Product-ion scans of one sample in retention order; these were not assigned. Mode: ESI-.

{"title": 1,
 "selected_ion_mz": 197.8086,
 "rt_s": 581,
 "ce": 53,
 "mz": [162.8402, 197.8087, 160.8432, 72.9433, 63.9626, 70.9462, 91.9770],
 "intensity": [999, 607, 341, 60, 22, 21, 20]}

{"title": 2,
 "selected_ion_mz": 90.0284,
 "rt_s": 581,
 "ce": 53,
 "mz": [90.0285, 75.7952, 76.7396, 68.6224, 75.5952],
 "intensity": [999, 43, 42, 41, 40]}

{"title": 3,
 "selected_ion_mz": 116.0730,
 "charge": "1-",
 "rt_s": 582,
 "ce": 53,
 "mz": [116.0732, 101.6953, 60.0207, 68.1828, 53.4533],
 "intensity": [999, 43, 40, 39, 36]}

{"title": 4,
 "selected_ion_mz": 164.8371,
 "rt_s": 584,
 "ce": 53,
 "mz": [164.8372, 79.9578, 91.9739],
 "intensity": [999, 60, 11]}

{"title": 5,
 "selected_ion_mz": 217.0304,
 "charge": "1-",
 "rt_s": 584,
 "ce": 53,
 "mz": [89.7069, 81.5546, 77.6330, 198.2429, 173.3247, 65.1875, 78.0490, 78.8067, 71.9428, 112.7961, 79.7378, 63.8178],
 "intensity": [999, 927, 900, 898, 829, 744, 739, 727, 719, 710, 683, 671]}

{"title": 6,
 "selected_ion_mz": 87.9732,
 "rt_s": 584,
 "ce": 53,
 "mz": [64.3317, 53.0772, 53.0605],
 "intensity": [999, 921, 865]}

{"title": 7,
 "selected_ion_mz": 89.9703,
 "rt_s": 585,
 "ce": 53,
 "mz": [50.7216],
 "intensity": [999]}

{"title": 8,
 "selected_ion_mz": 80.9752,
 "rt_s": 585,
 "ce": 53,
 "mz": [60.3887],
 "intensity": [999]}

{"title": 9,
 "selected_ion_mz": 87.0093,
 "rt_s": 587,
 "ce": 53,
 "mz": [87.0093, 74.1875, 81.6797, 51.1776, 52.6526],
 "intensity": [999, 97, 95, 95, 91]}

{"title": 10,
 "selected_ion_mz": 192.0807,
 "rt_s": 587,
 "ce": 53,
 "mz": [74.2350, 76.6375, 105.5027, 115.2111, 67.5720],
 "intensity": [999, 927, 886, 827, 724]}

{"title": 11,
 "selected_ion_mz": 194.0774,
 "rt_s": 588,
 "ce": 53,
 "mz": [70.9462, 158.8475, 87.9732, 91.9748, 154.0785],
 "intensity": [999, 261, 200, 153, 96]}

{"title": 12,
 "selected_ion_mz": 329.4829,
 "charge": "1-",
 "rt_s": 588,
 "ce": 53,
 "mz": [91.9760, 70.9462, 72.9434, 172.9901, 151.0337, 316.8655, 111.8963],
 "intensity": [999, 728, 616, 577, 540, 531, 512]}

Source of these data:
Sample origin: Rattus norvegicus
Acquired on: Thermo Q Exactive Orbitrap
Study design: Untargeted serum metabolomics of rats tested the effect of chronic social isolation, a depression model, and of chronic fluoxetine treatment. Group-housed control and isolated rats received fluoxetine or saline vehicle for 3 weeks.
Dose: 15 mg/kg/day
Material: serum
Time: 3 weeks treatment
Treatment: fluoxetine
Health: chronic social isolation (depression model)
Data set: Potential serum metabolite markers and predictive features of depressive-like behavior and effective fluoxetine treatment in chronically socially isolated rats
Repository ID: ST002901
